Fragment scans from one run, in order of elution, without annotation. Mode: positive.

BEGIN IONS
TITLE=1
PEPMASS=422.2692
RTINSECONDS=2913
86.083 29
239.176 19
352.984 9
360.972 9
361.783 8
362.917 15
376.164 13
384.966 9
387.063 8
402.992 25
404.091 26
404.965 26
414.713 9
420.096 100
END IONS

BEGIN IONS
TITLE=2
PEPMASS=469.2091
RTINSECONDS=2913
249.079 16
250.929 33
384.012 100
385.025 19
422.339 13
430.893 29
431.910 18
432.859 17
449.012 18
450.215 17
451.077 34
452.019 12
452.994 6
467.040 28
END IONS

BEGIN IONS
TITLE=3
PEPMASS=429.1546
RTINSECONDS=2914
234.962 38
336.136 15
338.181 16
366.123 9
382.104 26
383.470 27
384.081 100
385.003 28
408.936 10
409.965 6
410.962 18
411.836 44
412.927 6
427.009 10
END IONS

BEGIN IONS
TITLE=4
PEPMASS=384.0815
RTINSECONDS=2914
336.180 14
338.092 100
339.223 17
END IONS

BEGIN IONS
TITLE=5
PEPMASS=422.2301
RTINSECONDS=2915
86.018 23
239.168 23
361.108 17
363.050 15
374.814 17
375.941 15
376.848 8
385.421 11
402.441 11
403.170 28
404.112 21
405.031 61
414.663 14
420.141 100
END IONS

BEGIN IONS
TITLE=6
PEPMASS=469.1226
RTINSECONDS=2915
249.018 19
250.976 28
384.010 100
385.105 21
422.008 9
422.895 9
430.877 45
431.893 17
432.784 22
448.892 19
450.090 18
450.995 37
452.043 17
467.075 23
END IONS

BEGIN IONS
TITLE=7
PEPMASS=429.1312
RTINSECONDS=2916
235.068 34
336.172 12
338.263 14
356.080 7
365.982 9
382.111 21
383.999 100
385.042 23
408.973 7
410.019 5
411.062 18
411.886 32
412.951 7
426.981 11
END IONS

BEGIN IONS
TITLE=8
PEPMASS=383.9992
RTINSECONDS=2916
336.199 16
337.165 5
338.216 100
339.254 15
END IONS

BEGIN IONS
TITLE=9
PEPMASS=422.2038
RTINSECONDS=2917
86.059 27
239.062 18
337.989 7
360.920 8
362.957 6
374.837 16
376.115 20
376.984 7
384.988 7
401.914 7
402.970 33
403.993 17
404.936 37
419.997 100
END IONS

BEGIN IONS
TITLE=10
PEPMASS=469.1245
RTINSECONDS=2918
249.053 12
250.912 30
384.017 100
385.120 18
422.065 11
430.801 32
431.874 15
432.901 13
448.946 19
450.076 11
451.056 38
452.025 11
452.948 12
466.937 20
END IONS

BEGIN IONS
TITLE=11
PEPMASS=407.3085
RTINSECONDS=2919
360.202 100
361.167 23
END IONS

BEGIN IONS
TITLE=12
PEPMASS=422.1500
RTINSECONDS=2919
86.123 23
239.036 28
360.981 15
361.910 8
363.066 12
374.137 10
375.015 13
376.072 17
376.946 18
386.916 8
403.048 32
404.292 21
405.026 33
420.061 100
END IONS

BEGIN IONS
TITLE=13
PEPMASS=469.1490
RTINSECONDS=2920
249.060 20
250.938 22
383.947 100
385.129 22
421.930 14
422.834 10
430.839 36
431.833 19
432.876 15
448.991 25
450.033 10
450.973 38
452.032 14
466.986 26
END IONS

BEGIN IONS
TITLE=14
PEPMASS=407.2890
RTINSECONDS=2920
360.149 100
361.172 29
END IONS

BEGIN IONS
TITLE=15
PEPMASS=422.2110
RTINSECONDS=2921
171.132 7
208.841 8
239.134 30
240.069 9
360.967 23
363.052 14
374.654 10
376.340 21
384.854 13
401.866 7
403.023 51
403.937 23
404.958 47
420.034 100
END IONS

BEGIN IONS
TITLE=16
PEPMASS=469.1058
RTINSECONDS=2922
249.010 15
251.006 27
338.137 6
384.059 100
385.152 16
422.021 10
430.840 35
431.879 17
432.885 13
449.018 17
450.001 10
450.991 33
452.001 9
466.974 23
END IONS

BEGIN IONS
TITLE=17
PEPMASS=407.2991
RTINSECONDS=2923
360.172 100
361.115 28
END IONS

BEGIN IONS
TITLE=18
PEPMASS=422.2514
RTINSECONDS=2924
239.032 26
360.868 6
362.126 8
362.994 9
374.846 8
375.844 19
376.862 9
384.896 10
386.950 6
402.938 54
404.266 31
405.049 40
406.175 7
420.033 100
END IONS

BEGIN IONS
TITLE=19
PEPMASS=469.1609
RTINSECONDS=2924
248.971 15
251.061 29
383.994 100
385.093 15
421.935 9
430.877 27
431.856 12
432.847 12
448.858 14
449.928 10
450.973 39
451.985 13
452.969 8
466.994 24
END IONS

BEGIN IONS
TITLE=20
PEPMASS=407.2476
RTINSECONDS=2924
360.156 100
361.082 31
362.182 6
END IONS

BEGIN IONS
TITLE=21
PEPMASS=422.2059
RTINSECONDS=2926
239.131 43
362.222 10
362.957 12
375.072 12
376.152 27
384.987 14
396.218 9
401.949 20
402.952 42
404.065 29
404.916 70
406.040 11
414.796 9
419.992 100
END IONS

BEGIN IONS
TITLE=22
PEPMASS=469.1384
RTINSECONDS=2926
248.990 13
251.044 22
338.160 9
383.958 100
385.096 16
421.993 12
430.842 34
431.852 14
432.979 17
448.870 20
450.040 13
451.065 42
452.136 10
466.945 22
END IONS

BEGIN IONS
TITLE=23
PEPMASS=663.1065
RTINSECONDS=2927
551.052 17
607.104 100
608.097 12
END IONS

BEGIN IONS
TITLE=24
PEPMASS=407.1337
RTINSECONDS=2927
360.163 100
361.167 27
388.877 4
END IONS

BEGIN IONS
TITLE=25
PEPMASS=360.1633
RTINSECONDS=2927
164.970 20
198.229 61
277.120 100
315.101 69
317.984 31
343.402 27
END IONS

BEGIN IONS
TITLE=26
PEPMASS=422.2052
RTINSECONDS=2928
86.088 25
238.964 18
265.132 4
336.384 6
360.995 6
363.000 13
375.455 7
377.286 8
384.983 15
389.690 5
402.984 36
403.917 15
405.140 32
420.036 100
END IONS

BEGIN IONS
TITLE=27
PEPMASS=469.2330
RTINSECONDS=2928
248.982 16
250.999 29
383.960 100
384.944 22
421.989 11
430.909 35
431.869 15
432.857 19
449.073 14
450.097 16
450.954 29
451.968 10
453.084 14
467.079 29
END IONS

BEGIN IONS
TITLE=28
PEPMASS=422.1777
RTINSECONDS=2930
227.198 8
239.051 21
361.053 11
361.986 7
362.933 18
376.018 9
377.028 14
384.670 12
387.008 8
402.855 54
403.965 33
405.002 51
405.983 14
420.124 100
END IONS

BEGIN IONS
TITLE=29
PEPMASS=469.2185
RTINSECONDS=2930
249.060 10
250.905 29
383.989 100
385.050 25
422.004 8
430.868 31
431.830 9
432.884 12
448.939 8
449.891 10
450.979 40
452.034 9
453.005 12
467.081 18
END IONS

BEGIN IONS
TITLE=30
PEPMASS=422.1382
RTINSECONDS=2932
208.942 5
239.100 21
337.945 5
360.980 7
362.941 10
374.715 11
376.044 13
377.015 12
384.817 10
403.003 20
404.062 21
405.070 45
406.039 7
419.991 100
END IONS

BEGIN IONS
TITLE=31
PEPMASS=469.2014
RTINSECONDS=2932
248.949 12
250.991 22
283.115 6
383.997 100
385.053 14
422.948 9
430.870 24
431.864 15
432.878 9
449.415 14
451.063 26
452.048 10
452.998 7
466.980 19
END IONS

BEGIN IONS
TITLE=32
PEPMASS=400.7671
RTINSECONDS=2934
86.117 11
339.068 6
353.042 7
354.098 16
354.858 10
356.034 32
365.013 5
380.997 12
382.196 20
383.019 33
383.987 21
384.990 16
392.715 100
399.100 9
END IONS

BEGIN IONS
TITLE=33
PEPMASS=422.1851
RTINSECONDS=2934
149.055 7
208.816 6
238.972 23
360.809 11
362.970 12
374.848 13
376.155 13
377.009 10
384.889 7
387.068 6
402.928 37
404.038 12
405.029 37
420.038 100
END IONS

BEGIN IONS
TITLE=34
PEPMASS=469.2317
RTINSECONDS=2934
248.990 15
251.048 24
338.112 8
384.039 100
385.058 18
422.979 11
430.820 21
431.888 12
432.933 15
449.000 12
451.038 34
451.869 10
452.905 11
467.010 24
END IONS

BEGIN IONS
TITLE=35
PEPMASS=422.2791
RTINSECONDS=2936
239.100 25
275.942 7
336.872 10
361.154 15
362.234 11
363.123 19
374.747 13
376.330 31
377.791 7
385.043 14
402.197 15
403.083 34
405.257 40
420.025 100
END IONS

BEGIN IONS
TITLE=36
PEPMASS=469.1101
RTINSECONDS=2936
248.912 19
251.029 22
338.228 11
384.054 100
385.153 14
422.248 13
430.832 32
431.915 14
432.870 13
448.875 19
449.983 13
451.025 36
451.991 15
467.118 25
END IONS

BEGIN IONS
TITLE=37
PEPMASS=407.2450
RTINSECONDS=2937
360.213 100
361.143 25
362.094 4
END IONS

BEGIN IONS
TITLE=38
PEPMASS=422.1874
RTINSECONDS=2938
239.017 17
345.136 7
363.031 10
374.399 10
375.105 10
376.098 19
377.096 14
385.044 7
387.131 7
402.941 50
403.999 35
405.044 50
406.077 7
420.020 100
END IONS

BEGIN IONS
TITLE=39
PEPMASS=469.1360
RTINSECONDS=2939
248.936 16
251.020 27
383.995 100
385.155 15
422.029 7
422.859 11
430.848 39
431.887 12
432.945 17
448.878 22
449.993 14
451.067 36
452.082 11
466.940 19
END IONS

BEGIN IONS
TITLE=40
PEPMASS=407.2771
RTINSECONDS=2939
360.178 100
361.143 29
END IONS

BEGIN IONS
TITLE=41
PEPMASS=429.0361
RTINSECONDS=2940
234.933 34
336.228 16
338.124 13
356.060 9
366.020 9
382.085 22
383.162 11
384.030 100
385.111 21
408.938 12
411.096 23
411.907 30
426.922 11
429.036 10
END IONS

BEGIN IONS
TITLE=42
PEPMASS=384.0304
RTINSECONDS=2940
336.140 14
337.256 7
338.197 100
339.270 15
END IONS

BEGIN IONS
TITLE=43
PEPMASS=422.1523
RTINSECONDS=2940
86.055 23
171.111 10
239.077 15
360.962 25
362.324 13
363.011 19
374.895 21
375.982 15
376.928 14
387.138 10
402.971 54
404.050 30
405.112 92
420.080 100
END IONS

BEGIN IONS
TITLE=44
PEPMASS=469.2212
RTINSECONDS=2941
248.986 18
250.930 23
338.239 7
383.952 100
385.093 16
422.090 10
430.808 24
431.830 13
432.885 16
448.954 13
450.100 9
451.088 38
452.058 12
467.002 21
END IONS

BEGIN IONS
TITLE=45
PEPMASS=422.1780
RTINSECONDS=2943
239.109 22
317.244 8
361.026 16
361.982 8
363.004 9
375.916 12
376.699 10
384.942 14
387.183 10
402.216 24
403.039 47
404.059 13
405.075 62
419.926 100
END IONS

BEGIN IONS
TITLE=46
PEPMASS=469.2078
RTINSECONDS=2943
248.976 14
250.878 27
338.198 11
384.035 100
385.075 18
422.085 13
430.880 25
431.911 12
432.883 13
448.894 18
450.124 12
450.984 40
451.949 11
467.078 25
END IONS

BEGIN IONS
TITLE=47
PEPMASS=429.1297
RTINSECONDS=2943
234.926 33
336.067 15
338.257 13
356.109 9
366.094 11
382.042 21
383.127 11
384.085 100
385.105 20
408.935 12
410.948 15
411.831 31
412.946 7
426.937 8
END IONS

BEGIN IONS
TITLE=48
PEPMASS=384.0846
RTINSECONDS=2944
336.202 14
338.121 100
339.226 16
END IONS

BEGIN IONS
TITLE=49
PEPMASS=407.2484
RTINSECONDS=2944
360.112 100
361.142 27
END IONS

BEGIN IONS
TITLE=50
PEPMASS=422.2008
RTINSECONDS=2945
86.091 30
239.031 25
361.016 13
374.975 17
376.450 11
377.210 8
384.938 9
387.057 10
402.262 13
402.921 43
404.059 33
404.980 55
405.797 8
420.043 100
END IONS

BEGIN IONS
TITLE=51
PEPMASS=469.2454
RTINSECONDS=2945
248.951 15
251.053 24
384.011 100
385.156 20
422.056 9
430.846 26
431.899 13
432.992 12
448.911 15
450.039 12
451.015 38
452.038 10
452.938 9
466.984 19
END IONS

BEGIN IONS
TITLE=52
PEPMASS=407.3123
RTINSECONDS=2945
360.141 100
361.197 26
END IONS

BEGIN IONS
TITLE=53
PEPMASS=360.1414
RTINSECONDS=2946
286.974 22
292.117 15
292.869 20
300.850 73
303.273 12
314.718 100
317.985 25
341.089 30
341.947 19
342.920 66
END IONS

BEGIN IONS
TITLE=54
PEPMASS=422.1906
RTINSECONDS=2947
86.088 20
127.080 9
239.106 33
360.808 11
362.922 17
375.021 17
376.062 9
377.136 11
385.004 10
387.073 11
402.910 31
404.058 28
405.064 56
420.023 100
END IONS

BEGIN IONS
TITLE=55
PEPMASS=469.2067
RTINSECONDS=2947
249.070 15
250.945 23
383.917 100
385.137 20
422.112 9
430.893 27
431.871 12
432.878 14
448.885 22
450.007 10
451.001 43
452.124 13
452.987 8
467.017 26
END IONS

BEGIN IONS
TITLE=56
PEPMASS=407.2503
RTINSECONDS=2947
360.122 100
361.117 28
362.255 5
END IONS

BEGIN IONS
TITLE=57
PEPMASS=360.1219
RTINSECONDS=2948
107.977 13
137.050 23
192.840 18
207.143 8
304.112 7
318.278 27
318.971 44
331.793 13
342.893 100
343.970 11
END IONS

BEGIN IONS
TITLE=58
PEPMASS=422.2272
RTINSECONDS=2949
86.091 45
239.008 15
353.269 7
360.869 18
361.902 10
363.061 8
384.971 15
387.205 8
402.286 12
403.126 23
404.066 24
404.984 36
412.890 9
420.130 100
END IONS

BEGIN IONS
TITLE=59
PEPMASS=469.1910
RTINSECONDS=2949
249.013 15
250.915 27
383.945 100
385.033 20
422.057 12
430.907 25
431.760 16
432.918 13
449.057 19
450.084 13
450.981 35
452.089 11
453.078 7
467.045 23
END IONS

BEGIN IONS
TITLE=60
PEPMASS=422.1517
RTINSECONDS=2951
167.086 7
239.022 18
342.970 7
360.056 9
361.080 12
363.087 12
376.162 15
386.669 10
402.050 14
402.942 42
403.978 23
405.023 50
412.798 10
420.054 100
END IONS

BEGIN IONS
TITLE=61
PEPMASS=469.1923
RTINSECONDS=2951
248.958 13
250.859 30
383.966 100
385.071 21
422.017 14
422.962 10
430.903 17
431.837 12
432.884 14
449.059 15
450.391 12
451.056 28
452.080 12
467.010 24
END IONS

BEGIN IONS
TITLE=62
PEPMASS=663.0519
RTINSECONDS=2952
551.017 17
607.124 100
608.073 12
END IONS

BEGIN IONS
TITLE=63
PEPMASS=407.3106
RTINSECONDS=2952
360.159 100
361.087 30
362.227 4
END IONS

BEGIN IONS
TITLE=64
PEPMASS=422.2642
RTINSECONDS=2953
86.102 29
234.966 8
239.041 23
360.863 8
362.706 7
374.941 14
376.178 9
402.849 57
404.073 12
405.142 58
406.004 9
412.721 9
414.836 9
419.993 100
END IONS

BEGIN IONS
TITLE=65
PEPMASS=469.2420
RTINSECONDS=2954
249.014 12
250.992 26
384.003 100
385.149 19
422.026 11
430.751 19
431.892 15
433.001 10
448.846 11
449.997 8
451.040 32
452.052 11
452.971 12
467.002 19
END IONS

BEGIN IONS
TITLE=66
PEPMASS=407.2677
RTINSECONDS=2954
360.160 100
361.194 26
362.207 4
END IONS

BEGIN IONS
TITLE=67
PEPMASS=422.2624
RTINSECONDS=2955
170.948 10
239.055 21
360.812 23
361.669 10
362.907 18
376.196 19
377.183 8
385.071 12
387.029 9
404.306 25
405.023 42
405.916 7
412.995 24
420.010 100
END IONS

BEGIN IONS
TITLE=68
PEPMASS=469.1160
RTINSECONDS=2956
248.990 14
250.968 16
384.030 100
384.965 14
422.053 10
423.057 7
430.819 30
431.970 11
432.920 11
448.908 15
450.013 8
451.011 41
452.029 12
467.022 23
END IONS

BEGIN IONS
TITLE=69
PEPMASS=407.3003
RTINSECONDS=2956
360.214 100
361.233 23
407.304 4
END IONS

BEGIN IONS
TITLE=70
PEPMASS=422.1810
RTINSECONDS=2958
238.984 38
360.804 24
363.051 10
374.674 15
375.976 17
384.832 17
402.293 27
403.060 55
404.035 20
405.109 68
405.888 12
412.746 21
414.652 9
419.963 100
END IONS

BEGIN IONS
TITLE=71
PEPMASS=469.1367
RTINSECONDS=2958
249.038 16
251.036 21
384.019 100
385.083 16
422.054 7
422.972 7
430.899 26
431.869 8
432.940 15
449.082 13
450.060 13
450.980 34
452.029 12
467.084 18
END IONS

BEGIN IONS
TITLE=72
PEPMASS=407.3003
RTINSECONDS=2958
360.146 100
361.120 28
END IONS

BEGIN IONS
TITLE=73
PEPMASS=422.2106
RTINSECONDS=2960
86.110 30
238.974 14
360.886 10
361.869 11
362.992 10
374.662 11
375.962 11
385.099 9
402.943 26
404.142 20
405.075 34
412.807 33
420.069 100
422.210 85
END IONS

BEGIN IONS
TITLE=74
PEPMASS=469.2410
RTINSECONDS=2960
248.973 12
250.933 24
338.160 7
384.013 100
385.096 17
422.217 11
423.102 12
430.782 23
431.879 10
432.914 10
448.890 17
450.057 11
451.101 28
467.036 22
END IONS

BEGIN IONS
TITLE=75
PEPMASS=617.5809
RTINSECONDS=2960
232.961 10
235.041 12
406.116 100
END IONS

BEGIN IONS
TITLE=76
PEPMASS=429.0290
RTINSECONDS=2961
234.978 43
336.135 13
338.198 18
356.085 8
366.101 10
382.093 29
383.416 21
384.020 100
385.083 24
408.886 12
410.040 7
410.999 20
411.791 37
427.021 10
END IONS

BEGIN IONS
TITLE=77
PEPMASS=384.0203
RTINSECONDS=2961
336.235 18
338.149 100
339.199 19
END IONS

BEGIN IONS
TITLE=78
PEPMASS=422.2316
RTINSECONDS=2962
86.058 25
239.039 20
363.013 14
375.060 11
376.122 23
377.066 10
384.762 13
386.813 8
401.949 11
402.930 27
404.116 30
405.163 53
412.830 17
419.999 100
END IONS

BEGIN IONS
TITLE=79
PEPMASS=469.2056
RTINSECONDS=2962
249.055 13
250.974 24
338.246 10
383.980 100
384.998 17
422.153 13
430.901 27
431.878 10
432.883 16
449.088 17
450.007 8
450.959 38
452.061 10
467.068 21
END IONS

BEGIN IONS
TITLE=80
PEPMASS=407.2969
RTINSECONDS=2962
360.172 100
361.216 25
407.293 5
END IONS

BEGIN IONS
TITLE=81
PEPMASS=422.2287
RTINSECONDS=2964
239.022 30
360.984 10
362.082 9
362.977 11
376.106 13
377.105 12
385.017 18
387.067 9
402.214 17
402.956 39
404.061 24
405.022 43
412.696 35
419.971 100
END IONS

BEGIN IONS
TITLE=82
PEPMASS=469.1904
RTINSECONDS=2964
248.966 14
250.936 25
338.201 7
384.019 100
385.149 14
422.955 8
430.789 26
431.824 9
432.970 16
448.873 17
450.003 14
451.028 32
452.120 8
466.995 18
END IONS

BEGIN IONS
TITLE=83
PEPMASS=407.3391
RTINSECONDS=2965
360.170 100
361.129 25
362.242 4
END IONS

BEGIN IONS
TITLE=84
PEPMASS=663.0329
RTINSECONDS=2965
551.138 17
607.099 100
608.176 10
END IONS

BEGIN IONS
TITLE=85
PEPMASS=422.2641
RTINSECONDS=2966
86.075 36
239.090 18
352.791 8
360.918 15
363.146 11
374.793 11
375.929 20
376.987 10
384.913 8
402.987 34
404.048 31
405.025 47
405.957 13
420.023 100
END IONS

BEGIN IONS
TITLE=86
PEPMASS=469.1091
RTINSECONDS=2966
249.039 17
250.906 19
338.216 10
384.002 100
385.054 16
422.224 12
430.814 27
431.937 12
432.891 10
448.924 18
450.239 16
451.022 31
451.936 10
467.067 28
END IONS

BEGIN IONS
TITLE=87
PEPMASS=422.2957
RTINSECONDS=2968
208.981 10
235.011 9
239.062 24
363.074 23
374.877 11
376.116 23
377.183 12
387.063 11
402.756 34
403.922 15
405.067 54
412.410 18
414.777 26
420.049 100
END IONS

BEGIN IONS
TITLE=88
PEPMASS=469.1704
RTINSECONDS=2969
248.958 14
250.992 17
383.970 100
385.108 16
422.066 9
430.911 17
431.917 11
432.773 10
449.054 19
450.190 9
451.050 28
452.029 9
453.061 8
467.086 25
END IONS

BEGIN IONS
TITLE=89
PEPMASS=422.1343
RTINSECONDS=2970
86.046 27
208.960 12
238.956 28
362.907 22
374.896 15
375.960 18
402.264 27
403.186 48
404.217 38
405.005 40
406.124 12
412.779 34
414.486 31
420.071 100
END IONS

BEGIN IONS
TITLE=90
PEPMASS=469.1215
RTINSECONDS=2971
249.009 15
250.968 23
383.969 100
385.054 20
422.055 15
422.868 12
430.887 29
431.909 14
432.760 12
448.999 24
450.101 15
451.038 43
451.993 16
466.988 22
END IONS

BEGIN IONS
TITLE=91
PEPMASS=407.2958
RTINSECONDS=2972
360.117 100
361.146 28
362.200 4
END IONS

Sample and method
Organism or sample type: Natronocalculus amylovorans
Mass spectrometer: LTQ XL
Setting: hypersaline lake isolate
Material: archaeal biomass lipid extract
Study: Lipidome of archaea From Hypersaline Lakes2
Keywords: amylolytic natronoarchaea, sulfur-respiring haloarchaea, hypersaline lakes, lipids, archaea
